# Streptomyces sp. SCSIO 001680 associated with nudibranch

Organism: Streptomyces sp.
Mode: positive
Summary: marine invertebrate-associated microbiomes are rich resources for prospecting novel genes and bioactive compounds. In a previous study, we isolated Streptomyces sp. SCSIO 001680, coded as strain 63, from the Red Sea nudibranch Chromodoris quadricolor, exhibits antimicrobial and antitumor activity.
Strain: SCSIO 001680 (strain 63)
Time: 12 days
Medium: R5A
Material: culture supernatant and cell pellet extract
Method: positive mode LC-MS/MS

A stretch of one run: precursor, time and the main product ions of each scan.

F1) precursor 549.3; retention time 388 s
70.2:8.4
112.2:17.3
115.2:27.7
121.1:12.7
138.1:8.5
175.2:16.1
188.1:20.7
205.1:6.2
235.1:10.6
243.2:26.1
260.1:3.5
295.2:17.2
302.2:4.2
344.2:14.3
361.2:7.9
363.2:17.8
429.3:6.0
549.3:100.0

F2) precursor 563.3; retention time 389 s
69.2:2.2
84.2:14.5
109.2:6.1
126.2:14.2
129.2:18.3
159.1:5.7
188.1:15.6
189.2:19.4
229.1:4.7
257.2:22.3
309.2:17.7
377.2:16.2
443.3:7.8
563.3:100.0

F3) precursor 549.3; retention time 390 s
70.2:10.3
112.2:17.2
115.2:28.6
121.1:13.2
138.1:9.6
158.1:8.2
175.2:21.6
188.1:22.1
205.1:6.5
235.1:10.2
243.2:28.5
260.1:5.2
295.2:18.3
344.2:12.8
361.2:7.5
363.2:18.8
429.3:7.9
549.3:100.0

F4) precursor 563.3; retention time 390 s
84.2:17.3
109.2:4.1
126.2:14.1
129.2:15.1
159.1:6.2
189.2:21.7
221.1:4.8
257.2:25.1
274.1:3.5
309.2:11.7
377.2:16.6
443.3:7.4
563.3:100.0

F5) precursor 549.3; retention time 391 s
70.2:9.5
95.1:4.3
112.2:17.2
115.2:29.1
121.1:12.8
138.1:8.4
158.1:7.0
175.2:20.8
188.1:23.3
205.1:6.0
235.1:10.3
243.2:25.3
295.2:17.7
344.2:14.6
361.2:8.3
363.2:18.4
429.3:6.7
549.3:100.0

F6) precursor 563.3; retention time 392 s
84.2:13.8
109.2:6.1
115.2:5.4
126.2:12.9
129.2:17.0
159.1:5.9
175.1:4.8
189.2:19.6
229.1:4.7
243.2:6.0
257.2:25.3
274.1:3.7
309.2:14.5
377.2:18.1
443.3:7.7
563.3:100.0

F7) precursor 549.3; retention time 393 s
70.2:9.4
95.1:4.8
112.2:17.1
115.2:29.1
121.1:13.6
138.1:9.8
159.1:7.4
175.2:18.9
188.1:21.5
205.1:5.9
235.1:9.5
243.2:25.7
260.1:4.4
295.2:15.3
344.2:13.3
363.2:17.4
429.3:6.8
549.3:100.0

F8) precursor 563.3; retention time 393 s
84.2:13.2
115.2:8.6
126.2:17.2
129.2:21.3
159.1:7.7
175.1:11.2
189.2:23.0
221.1:13.8
243.2:10.3
257.2:23.7
274.1:4.9
295.2:6.3
309.2:17.9
341.2:4.4
363.2:10.3
377.2:18.8
443.3:7.8
563.3:100.0

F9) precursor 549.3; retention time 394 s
70.2:10.0
95.1:4.4
112.2:17.8
115.2:28.2
121.1:12.6
138.1:11.0
159.1:7.8
175.2:18.6
188.1:21.8
205.1:6.8
235.1:9.2
243.2:24.6
295.2:16.0
302.2:4.0
344.2:14.3
363.2:18.8
429.3:8.2
549.3:100.0

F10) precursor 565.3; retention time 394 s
84.2:14.9
112.2:12.9
115.2:19.2
126.2:11.2
129.2:13.9
138.1:13.9
159.1:9.8
175.1:16.8
189.2:13.7
221.1:24.9
243.2:17.9
257.2:18.2
309.2:10.3
363.2:13.4
377.2:10.7
503.3:8.3
563.3:53.4
565.3:100.0

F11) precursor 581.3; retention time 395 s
70.2:9.0
112.2:15.1
115.2:19.1
129.2:3.6
138.1:8.5
175.2:9.7
202.1:4.8
220.1:3.8
235.1:8.3
243.2:14.1
376.2:14.3
461.3:7.6
579.3:7.1
581.3:100.0

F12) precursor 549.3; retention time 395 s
70.2:9.5
95.1:4.5
112.2:18.2
115.2:30.4
121.1:14.1
138.1:9.3
175.2:18.9
188.1:24.3
205.1:4.2
235.1:10.4
243.2:26.1
295.2:17.9
302.2:4.0
344.2:12.9
361.2:7.0
363.2:17.0
429.3:6.9
549.3:100.0

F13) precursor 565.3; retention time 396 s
84.2:8.4
112.2:17.3
115.2:31.1
138.1:12.0
159.1:12.4
175.1:15.1
189.2:8.3
221.1:14.1
235.1:9.6
243.2:14.4
295.2:11.9
309.2:6.9
363.2:9.5
377.2:8.2
383.3:5.9
503.3:25.0
563.3:40.6
565.3:100.0

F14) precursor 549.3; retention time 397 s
70.2:7.9
95.1:4.3
112.2:16.4
115.2:25.6
121.1:13.9
138.1:8.7
159.1:7.3
175.2:19.9
188.1:20.9
205.1:4.6
235.1:9.0
243.2:23.2
295.2:16.1
344.2:14.2
361.2:7.3
363.2:16.2
429.3:7.6
549.3:100.0

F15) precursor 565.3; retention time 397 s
70.2:12.2
112.2:21.9
115.2:34.2
129.2:13.5
138.1:19.8
159.1:20.7
189.2:16.5
235.1:10.8
243.2:13.7
257.2:13.8
298.2:12.4
309.2:9.9
363.2:8.4
377.2:11.3
383.3:10.3
503.3:45.7
563.3:55.1
565.3:100.0

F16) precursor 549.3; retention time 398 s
70.2:8.4
112.2:14.2
115.2:25.3
121.1:12.7
138.1:8.6
159.1:6.9
175.2:20.5
188.1:20.2
215.1:4.1
235.1:9.8
243.2:23.5
260.1:4.6
295.2:15.7
344.2:11.7
361.2:5.8
363.2:17.1
429.3:7.1
549.3:100.0

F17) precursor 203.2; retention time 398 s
67.2:1.9
91.1:13.7
95.2:21.6
105.1:39.8
109.2:14.4
119.2:31.0
121.2:9.5
131.2:7.4
133.2:18.5
147.2:31.0
161.2:11.9
175.2:4.2
203.2:100.0

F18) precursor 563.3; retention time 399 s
84.2:14.2
126.2:14.2
129.2:17.2
147.2:2.7
159.1:4.8
189.2:17.6
221.1:4.2
243.2:6.7
257.2:25.6
274.1:4.3
295.2:4.2
309.2:13.2
341.2:3.4
377.2:16.7
443.3:7.7
563.3:100.0

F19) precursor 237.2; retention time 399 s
81.2:15.4
95.2:30.0
107.2:30.9
109.2:18.7
119.2:23.3
121.2:17.6
123.2:11.3
135.2:25.4
147.2:19.4
161.2:14.0
189.2:5.5
203.2:61.1
219.2:18.3
237.2:100.0

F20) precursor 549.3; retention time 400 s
70.2:7.9
95.1:4.8
112.2:17.7
115.2:27.9
121.1:12.2
138.1:9.6
158.1:6.7
175.2:19.6
188.1:22.2
205.1:5.9
235.1:8.6
243.2:26.6
295.2:15.6
344.2:12.7
361.2:7.2
363.2:18.2
429.3:7.2
549.3:100.0

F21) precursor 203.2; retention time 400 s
67.2:2.7
81.2:10.9
91.1:14.0
95.2:21.6
105.1:33.1
109.2:14.2
119.2:31.0
121.2:8.9
133.2:22.0
145.2:9.8
147.2:31.6
161.2:12.1
175.2:5.2
203.2:100.0

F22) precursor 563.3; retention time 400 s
84.2:10.7
109.2:5.6
129.2:16.8
159.1:6.0
189.2:19.4
229.1:3.9
243.2:5.1
257.2:22.7
274.1:4.9
292.2:3.4
309.2:11.0
341.2:4.7
377.2:17.5
443.3:8.7
563.3:100.0

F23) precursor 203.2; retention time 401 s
67.2:2.3
91.1:13.9
95.2:17.1
105.1:35.3
107.2:10.4
109.2:16.0
119.2:33.6
121.2:6.4
123.2:5.6
131.2:5.0
133.2:21.0
147.2:29.1
159.2:5.4
161.2:12.4
203.2:100.0

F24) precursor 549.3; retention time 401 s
70.2:6.1
95.1:3.2
112.2:11.6
115.2:20.9
121.1:10.8
138.1:6.3
175.2:14.7
188.1:16.2
205.1:4.6
235.1:6.6
243.2:21.2
260.1:3.3
295.2:12.7
344.2:9.5
361.2:6.8
363.2:14.0
429.3:5.2
549.3:100.0

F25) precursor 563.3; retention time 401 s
84.2:13.0
109.2:4.9
126.2:13.5
129.2:15.2
159.1:7.4
175.1:4.7
188.1:13.9
189.2:21.6
229.1:3.4
243.2:6.7
257.2:23.0
292.2:5.5
309.2:14.2
323.2:5.1
363.2:6.4
377.2:16.7
563.3:100.0

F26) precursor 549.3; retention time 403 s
70.2:6.3
112.2:12.7
115.2:22.4
121.1:9.5
138.1:6.8
158.1:5.5
175.2:14.2
188.1:15.4
205.1:4.4
235.1:7.5
243.2:17.8
295.2:13.8
302.2:3.3
344.2:10.7
361.2:5.1
363.2:14.8
429.3:6.4
549.3:100.0

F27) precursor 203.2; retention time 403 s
67.2:2.9
91.1:13.2
95.2:21.1
105.1:32.0
109.2:13.8
119.2:35.5
121.2:8.3
131.2:8.0
133.2:23.9
147.2:30.2
159.2:6.1
161.2:11.1
203.2:100.0

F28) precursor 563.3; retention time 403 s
84.2:14.9
109.2:5.1
115.2:6.6
129.2:17.3
154.2:2.8
159.1:6.3
189.2:19.8
221.1:3.8
243.2:4.9
257.2:21.4
274.1:4.0
292.2:5.2
309.2:11.7
377.2:16.3
563.3:100.0

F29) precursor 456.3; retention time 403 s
219.1:4.2
230.2:4.5
285.2:8.5
327.2:9.2
338.2:5.6
366.2:78.6
392.2:31.5
424.3:100.0

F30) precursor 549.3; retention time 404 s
70.2:9.2
112.2:17.2
115.2:26.1
121.1:12.6
138.1:8.5
159.1:7.4
175.2:20.4
188.1:22.6
205.1:5.3
235.1:9.7
243.2:24.2
295.2:16.1
302.2:4.0
344.2:12.2
361.2:5.8
363.2:17.8
429.3:8.0
549.3:100.0

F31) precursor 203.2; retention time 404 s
67.2:2.7
81.2:11.7
91.1:13.6
95.2:16.8
105.1:35.4
107.2:14.3
109.2:13.5
119.2:28.4
121.2:7.1
123.2:3.2
131.2:5.2
133.2:19.8
147.2:29.7
161.2:11.8
175.2:6.3
203.2:100.0

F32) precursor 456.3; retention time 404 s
283.2:4.6
285.2:8.3
327.2:10.4
338.2:6.1
350.2:9.4
366.2:69.3
375.2:10.6
392.2:30.8
424.3:100.0
456.3:10.1

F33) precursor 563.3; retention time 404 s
84.2:13.1
126.2:12.5
129.2:17.2
138.1:14.4
154.2:2.7
159.1:5.4
189.2:22.5
221.1:4.4
243.2:6.1
257.2:24.0
274.1:4.1
292.2:3.3
309.2:14.7
358.2:5.3
375.2:7.4
377.2:18.2
563.3:100.0

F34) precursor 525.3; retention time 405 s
84.2:17.4
100.2:13.3
126.2:9.7
129.2:4.5
159.1:3.3
188.1:8.7
208.2:14.0
236.2:8.4
271.2:20.9
339.3:23.4
525.3:100.0

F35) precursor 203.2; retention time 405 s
81.2:14.1
91.1:14.5
93.2:11.2
95.2:20.6
105.1:35.2
107.2:13.6
109.2:13.1
119.2:28.2
121.2:6.4
123.2:3.6
131.2:4.6
133.2:17.2
145.2:5.8
147.2:29.5
159.2:3.7
161.2:11.0
175.2:5.0
203.2:100.0

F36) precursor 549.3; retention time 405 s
70.2:5.3
95.1:3.4
112.2:12.3
115.2:19.4
121.1:10.7
138.1:6.6
159.1:4.6
175.2:15.9
188.1:15.5
205.1:3.4
235.1:6.5
243.2:17.5
295.2:13.0
344.2:10.2
361.2:5.6
363.2:14.2
429.3:6.5
549.3:100.0

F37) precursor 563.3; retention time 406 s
84.2:14.2
109.2:5.6
126.2:13.3
129.2:18.2
159.1:6.3
189.2:23.4
221.1:4.9
243.2:4.7
257.2:26.6
274.1:4.8
309.2:15.5
341.2:5.0
377.2:18.5
443.3:7.5
563.3:100.0

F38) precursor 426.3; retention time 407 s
109.2:2.4
136.1:0.7
147.1:0.8
150.1:0.7
161.1:0.7
175.1:2.3
197.2:0.7
211.2:0.7
246.2:0.7
286.2:0.9
349.2:0.7
352.2:0.7
358.2:0.9
376.3:3.7
390.3:1.3
394.3:2.8
408.3:10.5
426.3:100.0

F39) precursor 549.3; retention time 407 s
70.2:7.1
95.1:3.6
112.2:11.6
115.2:21.4
121.1:10.1
138.1:6.0
158.1:5.1
175.2:16.1
188.1:18.2
205.1:4.3
235.1:7.7
243.2:18.4
295.2:12.4
344.2:9.7
361.2:5.5
363.2:15.5
429.3:6.0
549.3:100.0

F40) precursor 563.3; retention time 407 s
84.2:11.8
109.2:6.4
126.2:11.1
129.2:20.8
159.1:5.0
189.2:23.2
221.1:4.7
243.2:5.1
257.2:22.1
274.1:5.1
309.2:15.7
358.2:4.9
377.2:17.1
443.3:7.6
563.3:100.0

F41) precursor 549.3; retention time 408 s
70.2:6.5
112.2:10.4
115.2:20.2
121.1:9.6
138.1:6.3
159.1:5.9
175.2:15.6
188.1:14.9
205.1:4.6
235.1:7.8
243.2:18.9
260.1:3.4
295.2:14.0
344.2:10.0
361.2:5.4
363.2:14.3
429.3:6.8
549.3:100.0

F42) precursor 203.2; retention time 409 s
77.1:3.0
91.1:15.1
105.1:34.2
119.2:33.3
133.2:20.7
147.2:31.9
161.2:9.9
203.2:100.0

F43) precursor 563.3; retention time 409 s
84.2:12.1
109.2:7.0
126.2:14.6
129.2:18.8
138.1:9.6
159.1:4.6
188.1:10.0
189.2:19.7
221.1:4.4
246.2:3.9
257.2:22.3
274.1:4.4
309.2:14.5
341.2:3.5
377.2:14.3
563.3:100.0

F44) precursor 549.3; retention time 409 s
70.2:7.1
95.1:4.3
112.2:13.5
115.2:24.4
121.1:10.9
138.1:7.5
159.1:6.8
175.2:17.1
188.1:20.3
205.1:4.9
235.1:9.0
243.2:21.5
295.2:15.1
344.2:11.7
361.2:6.1
363.2:16.6
429.3:6.5
549.3:100.0

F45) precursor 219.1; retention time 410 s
81.2:6.3
105.1:14.0
119.2:10.3
123.2:7.0
135.2:8.6
147.2:7.9
163.2:4.9
219.1:100.0

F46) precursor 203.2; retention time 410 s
67.2:2.4
91.1:16.8
95.2:18.7
105.1:41.7
107.2:12.4
119.2:32.7
121.2:11.9
131.2:7.3
133.2:23.3
145.2:8.7
147.2:39.7
161.2:16.5
203.2:100.0

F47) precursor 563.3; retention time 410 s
84.2:13.0
109.2:5.8
129.2:17.5
147.2:2.7
172.2:4.4
189.2:21.8
212.2:3.6
229.1:2.9
246.2:3.2
257.2:24.6
274.1:4.8
292.2:2.9
309.2:16.2
358.2:3.8
377.2:19.1
443.3:6.8
563.3:100.0

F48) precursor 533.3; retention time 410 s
84.2:15.8
118.1:9.9
129.2:17.9
157.1:7.1
175.1:26.7
311.2:13.4
345.2:11.1
533.3:100.0

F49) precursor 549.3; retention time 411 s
70.2:7.8
95.1:4.0
112.2:12.9
115.2:23.7
121.1:12.1
138.1:7.3
159.1:6.6
175.2:18.8
188.1:19.3
205.1:5.4
235.1:8.6
243.2:22.2
295.2:16.0
344.2:12.5
361.2:6.5
363.2:16.7
429.3:7.0
549.3:100.0

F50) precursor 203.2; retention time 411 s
67.2:2.8
91.1:17.3
95.2:15.7
105.1:44.3
107.2:14.6
119.2:39.4
121.2:9.4
133.2:28.4
145.2:12.8
147.2:32.9
159.2:4.3
161.2:14.5
203.2:100.0

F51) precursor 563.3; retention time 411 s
84.2:13.5
126.2:15.1
129.2:16.7
138.1:9.3
159.1:5.4
188.1:10.8
189.2:19.2
205.1:3.4
246.2:4.1
257.2:24.2
274.1:4.2
292.2:2.2
309.2:14.3
341.2:4.2
375.2:6.5
377.2:19.4
563.3:100.0

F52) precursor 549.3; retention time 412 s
70.2:7.5
95.1:3.9
112.2:13.5
115.2:22.1
121.1:11.6
138.1:7.0
159.1:6.6
175.2:17.3
188.1:19.3
205.1:5.4
235.1:8.8
243.2:21.4
295.2:15.4
344.2:12.8
361.2:6.8
363.2:18.1
429.3:7.2
549.3:100.0

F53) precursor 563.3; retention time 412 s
84.2:12.2
109.2:5.1
126.2:14.6
129.2:15.7
138.1:7.8
159.1:4.2
189.2:22.3
246.2:3.6
257.2:23.9
274.1:5.4
309.2:13.2
341.2:4.7
375.2:7.4
377.2:17.6
443.3:8.7
563.3:100.0

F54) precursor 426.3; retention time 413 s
226.2:4.9
244.2:13.4
318.2:27.0
394.3:16.8
426.3:100.0

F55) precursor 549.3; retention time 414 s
70.2:7.0
112.2:14.5
115.2:23.1
121.1:11.5
138.1:7.6
159.1:6.6
175.2:17.9
188.1:20.9
205.1:4.8
235.1:8.7
243.2:22.9
295.2:16.0
344.2:12.4
361.2:7.5
363.2:16.8
429.3:7.0
547.3:6.6
549.3:100.0

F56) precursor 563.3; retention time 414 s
84.2:14.5
109.2:8.0
126.2:13.7
129.2:16.9
138.1:10.7
159.1:5.1
189.2:19.9
205.1:2.9
246.2:3.3
257.2:25.0
274.1:3.5
309.2:13.8
341.2:4.6
375.2:8.5
377.2:17.4
443.3:8.4
563.3:100.0

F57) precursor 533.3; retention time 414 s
84.2:15.4
118.1:13.4
129.2:18.6
175.1:31.7
246.2:3.8
311.2:15.1
345.2:9.2
533.3:100.0

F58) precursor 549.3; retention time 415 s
70.2:7.0
112.2:12.3
115.2:19.9
121.1:9.6
138.1:6.6
159.1:6.7
175.2:16.8
188.1:22.5
235.1:7.5
243.2:20.7
293.2:8.3
295.2:13.8
344.2:12.4
361.2:8.7
363.2:16.2
429.3:7.3
547.3:21.1
549.3:100.0

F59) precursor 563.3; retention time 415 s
84.2:15.7
109.2:6.1
126.2:17.0
129.2:20.7
138.1:9.1
159.1:6.3
188.1:14.3
189.2:22.6
205.1:4.7
229.1:4.4
257.2:27.8
274.1:5.0
309.2:14.9
341.2:3.5
375.2:6.9
377.2:18.2
443.3:8.1
563.3:100.0

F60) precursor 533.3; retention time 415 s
84.2:18.6
118.1:10.1
126.2:19.5
175.1:25.9
274.1:4.1
311.2:16.3
345.2:13.0
533.3:100.0

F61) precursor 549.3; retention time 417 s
70.2:5.3
112.2:9.6
115.2:16.4
121.1:8.3
138.1:5.4
159.1:4.4
175.2:13.4
188.1:14.5
205.1:3.7
235.1:6.6
243.2:17.7
295.2:13.5
302.2:3.2
344.2:11.4
361.2:6.1
363.2:16.0
429.3:7.3
549.3:100.0

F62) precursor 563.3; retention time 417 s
84.2:14.4
109.2:7.0
126.2:14.6
129.2:17.1
138.1:10.6
159.1:5.3
188.1:14.3
189.2:22.8
205.1:3.6
246.2:4.1
257.2:23.9
274.1:3.9
309.2:16.4
313.2:2.4
375.2:7.6
377.2:18.2
443.3:8.2
563.3:100.0

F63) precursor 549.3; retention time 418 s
70.2:6.6
112.2:12.3
115.2:19.9
121.1:10.3
138.1:6.4
159.1:5.5
175.2:16.1
188.1:17.1
205.1:4.6
235.1:8.0
243.2:21.4
295.2:16.5
302.2:4.0
344.2:13.9
361.2:7.7
363.2:20.6
429.3:9.5
549.3:100.0

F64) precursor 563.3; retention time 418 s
84.2:11.5
109.2:5.6
126.2:14.5
129.2:19.4
138.1:9.2
144.2:2.4
188.1:13.8
189.2:22.8
205.1:4.4
246.2:4.0
257.2:28.2
274.1:5.1
291.2:1.6
292.2:20.0
309.2:16.2
377.2:19.1
443.3:9.4
563.3:100.0

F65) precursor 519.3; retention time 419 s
70.2:5.3
112.2:20.2
115.2:23.7
157.1:12.6
175.1:25.8
314.2:12.6
517.3:13.6
519.3:100.0

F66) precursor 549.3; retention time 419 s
70.2:5.4
112.2:9.6
115.2:16.0
121.1:8.2
138.1:5.4
159.1:4.4
175.2:13.3
188.1:13.8
205.1:3.7
235.1:6.6
243.2:17.6
295.2:13.0
344.2:11.2
361.2:6.2
363.2:16.3
364.2:3.2
429.3:7.6
549.3:100.0

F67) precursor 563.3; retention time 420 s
84.2:13.7
109.2:5.9
126.2:16.1
129.2:17.6
138.1:10.6
144.2:2.9
188.1:13.2
189.2:22.0
205.1:4.2
246.2:4.0
257.2:26.3
274.1:4.4
292.2:2.7
309.2:15.7
375.2:7.9
377.2:18.8
443.3:7.7
563.3:100.0

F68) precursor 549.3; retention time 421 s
70.2:6.5
112.2:11.5
115.2:19.5
121.1:8.9
138.1:6.0
159.1:5.2
175.2:14.6
188.1:17.5
205.1:4.3
235.1:7.3
243.2:19.7
260.1:3.4
295.2:13.9
344.2:11.6
361.2:6.2
363.2:16.5
429.3:7.3
549.3:100.0

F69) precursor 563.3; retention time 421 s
84.2:14.3
109.2:6.1
126.2:14.7
129.2:17.4
138.1:10.6
188.1:13.1
189.2:21.4
205.1:4.5
246.2:4.3
257.2:24.0
274.1:5.0
309.2:14.9
341.2:4.3
358.2:3.8
375.2:8.3
377.2:19.3
443.3:7.7
563.3:100.0

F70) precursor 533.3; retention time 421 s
84.2:13.6
118.1:11.5
129.2:15.8
175.1:26.5
246.2:3.9
311.2:11.0
345.2:9.5
533.3:100.0

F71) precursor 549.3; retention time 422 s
70.2:8.6
112.2:15.8
115.2:25.7
121.1:11.7
138.1:8.0
158.1:7.0
175.2:17.9
188.1:21.1
205.1:4.7
235.1:8.8
243.2:25.1
260.1:5.0
295.2:17.0
344.2:13.0
361.2:7.6
363.2:17.6
429.3:7.9
549.3:100.0

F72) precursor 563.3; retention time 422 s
84.2:11.5
109.2:5.4
126.2:14.0
129.2:17.1
138.1:9.4
159.1:4.6
188.1:12.6
189.2:19.1
246.2:3.5
257.2:23.9
274.1:4.0
309.2:14.9
341.2:4.2
358.2:3.8
375.2:7.0
377.2:18.6
443.3:7.0
563.3:100.0

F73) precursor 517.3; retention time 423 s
84.2:17.5
105.1:20.7
109.2:10.3
118.1:24.7
122.1:24.4
127.2:6.1
130.1:2.5
157.1:15.7
175.1:42.6
230.2:20.8
258.2:5.6
517.3:100.0

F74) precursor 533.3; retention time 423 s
84.2:18.2
118.1:16.7
126.2:17.4
175.1:28.9
246.2:4.2
311.2:17.8
533.3:100.0
